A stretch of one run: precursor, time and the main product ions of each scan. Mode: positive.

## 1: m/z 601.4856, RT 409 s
idx  mass  rel. int. [%]
1  179.0014  15
2  180.9814  17
3  194.9985  16
4  197.0120  39
5  198.9948  19
6  210.9929  9
7  213.0070  56
8  214.0042  16
9  214.9850  27
10  215.0228  12
11  215.9824  10
12  217.0001  26
13  229.0013  68
14  230.0031  14
15  231.0174  45
16  232.0177  9
17  232.9961  68
18  233.9958  16
19  234.9753  11
20  247.0118  100
21  248.0126  30
22  249.0039  11
23  249.9884  8
24  267.0877  24
25  281.1052  21
26  300.2895  10
27  301.0949  11
28  601.4840  49

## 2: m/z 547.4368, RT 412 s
idx  mass  rel. int. [%]
1  93.0717  5
2  95.0784  5
3  107.0878  10
4  111.1187  5
5  135.1178  6
6  157.0973  5
7  159.1195  8
8  171.0156  5
9  171.1171  5
10  173.1340  7
11  183.1182  5
12  189.1576  5
13  193.0493  13
14  209.0483  100
15  210.0481  26
16  211.0501  12
17  212.0625  5
18  212.1113  6
19  219.1791  5
20  231.0092  5
21  233.2270  5
22  293.1413  25
23  294.1446  7
24  349.9582  6
25  396.2991  5
26  461.3251  10
27  463.2503  5
28  463.3369  8

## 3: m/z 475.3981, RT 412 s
idx  mass  rel. int. [%]
1  93.0735  8
2  121.0115  13
3  137.0093  7
4  138.9943  11
5  139.0237  6
6  139.0715  8
7  140.0268  6
8  149.1313  10
9  153.0002  13
10  155.0201  34
11  170.9670  9
12  171.0119  100
13  171.1015  7
14  172.0150  7
15  173.0183  10
16  185.1096  7
17  189.0300  8
18  221.1021  9
19  223.1176  20
20  225.1114  7
21  239.1140  12
22  249.9856  8
23  253.1631  8
24  258.1867  12
25  262.1286  7
26  309.1565  8
27  362.2079  7
28  369.1460  8

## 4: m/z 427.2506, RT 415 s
idx  mass  rel. int. [%]
1  121.1007  16
2  164.9893  19
3  175.1056  16
4  179.0001  34
5  180.9837  25
6  194.9958  45
7  196.9794  20
8  197.0124  54
9  198.9890  46
10  200.9774  17
11  213.0074  56
12  214.9865  26
13  229.0011  55
14  231.0159  31
15  232.9962  82
16  233.9969  16
17  234.9980  19
18  247.0126  100
19  247.0609  50
20  248.0160  21
21  248.9968  21
22  250.9854  18
23  265.0733  37
24  266.0818  16
25  267.0665  19
26  281.0680  22
27  315.0769  20
28  427.2488  45

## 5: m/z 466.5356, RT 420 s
idx  mass  rel. int. [%]
1  94.0637  10
2  179.0057  6
3  242.2834  8
4  298.3497  7
5  311.2730  10
6  311.3089  10
7  368.3468  8
8  420.8173  8
9  466.5330  100

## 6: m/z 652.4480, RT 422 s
idx  mass  rel. int. [%]
1  95.0745  3
2  112.8869  2
3  125.0952  2
4  131.0739  2
5  133.0911  3
6  148.0759  2
7  176.1082  2
8  178.1238  6
9  184.0709  8
10  218.1539  100
11  219.1574  18
12  220.1609  4
13  258.1876  3
14  298.1739  2
15  323.2919  2
16  433.2993  2
17  435.1947  3
18  435.2977  77
19  436.3028  35
20  437.3060  5
21  495.2661  2
22  636.4157  3

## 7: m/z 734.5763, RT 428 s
idx  mass  rel. int. [%]
1  86.1028  4
2  95.0830  4
3  184.0738  41
4  185.0766  5
5  252.2680  9
6  264.2676  41
7  265.2538  22
8  270.2749  7
9  272.2587  17
10  282.2782  100
11  283.2828  20
12  300.2896  35
13  301.2918  6
14  302.3011  4
15  309.2878  4
16  314.2722  4
17  318.2993  9
18  344.2794  6
19  506.4850  3
20  518.4929  5
21  536.5025  25
22  537.5051  11
23  554.5115  96
24  555.5165  43
25  556.5194  9
26  572.5206  27
27  573.5277  14
28  574.5223  3

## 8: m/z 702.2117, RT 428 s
idx  mass  rel. int. [%]
1  167.0569  19
2  184.0726  30
3  208.0294  8
4  223.0641  54
5  224.0661  11
6  225.0438  24
7  226.0464  9
8  239.0966  12
9  281.0506  16
10  282.0493  10
11  285.0099  36
12  286.0067  8
13  297.0815  7
14  299.0608  48
15  300.0626  17
16  303.0198  15
17  341.0160  19
18  355.0697  100
19  356.0687  36
20  357.0680  24
21  359.0257  37
22  360.0265  16
23  361.0255  8
24  371.0988  14
25  373.0768  17
26  374.0827  11
27  429.0847  19
28  430.0895  7

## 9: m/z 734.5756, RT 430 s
idx  mass  rel. int. [%]
1  84.0913  4
2  121.1002  4
3  184.0732  73
4  185.0704  5
5  198.2223  5
6  252.2698  9
7  264.2666  40
8  265.2526  26
9  272.2588  24
10  282.2788  85
11  283.2817  13
12  284.2876  4
13  300.2906  41
14  301.2956  7
15  311.2854  5
16  314.2684  10
17  318.3031  6
18  319.2947  5
19  506.4827  6
20  518.4907  6
21  536.5090  18
22  537.5073  10
23  554.4399  6
24  554.5123  100
25  555.5148  48
26  556.5101  7
27  572.5192  28
28  573.5279  8

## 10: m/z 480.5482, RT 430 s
idx  mass  rel. int. [%]
1  109.0898  2
2  137.0556  2
3  179.1757  2
4  188.1538  2
5  192.1120  2
6  201.1178  2
7  227.1573  1
8  253.2359  2
9  254.2872  2
10  256.3012  8
11  257.2988  2
12  341.3149  1
13  380.3336  1
14  383.3094  1
15  460.3616  1
16  478.5163  2
17  478.6821  1
18  480.5496  100

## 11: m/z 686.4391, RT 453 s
idx  mass  rel. int. [%]
1  131.0694  9
2  171.0176  9
3  285.0526  8
4  442.1935  9
5  507.3354  9
6  508.5202  9
7  553.3259  11
8  609.4016  13
9  610.3883  10
10  668.5300  8
11  669.3231  8
12  683.2222  9
13  683.4377  9
14  683.5031  6
15  684.5463  6
16  686.4349  100

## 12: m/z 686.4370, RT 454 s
idx  mass  rel. int. [%]
1  108.0710  10
2  211.1264  14
3  214.2221  9
4  219.1437  9
5  247.0129  7
6  251.0034  7
7  271.2371  12
8  281.0945  7
9  283.2612  8
10  309.2824  7
11  331.1981  6
12  379.3198  10
13  505.3379  6
14  524.4135  9
15  553.3351  6
16  560.4949  8
17  602.3708  10
18  652.4604  9
19  667.4852  9
20  667.8917  9
21  680.0612  9
22  683.4400  8
23  683.5306  10
24  684.5013  6
25  686.4369  100

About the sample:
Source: Mus musculus
Instrument: impact
This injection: material: feces; genotype: ApoE knockout
Data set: ApoE-Knockout Mice Hypoxia Antibiotics
Tags: Fecal, Mouse, Hypoxia
Repository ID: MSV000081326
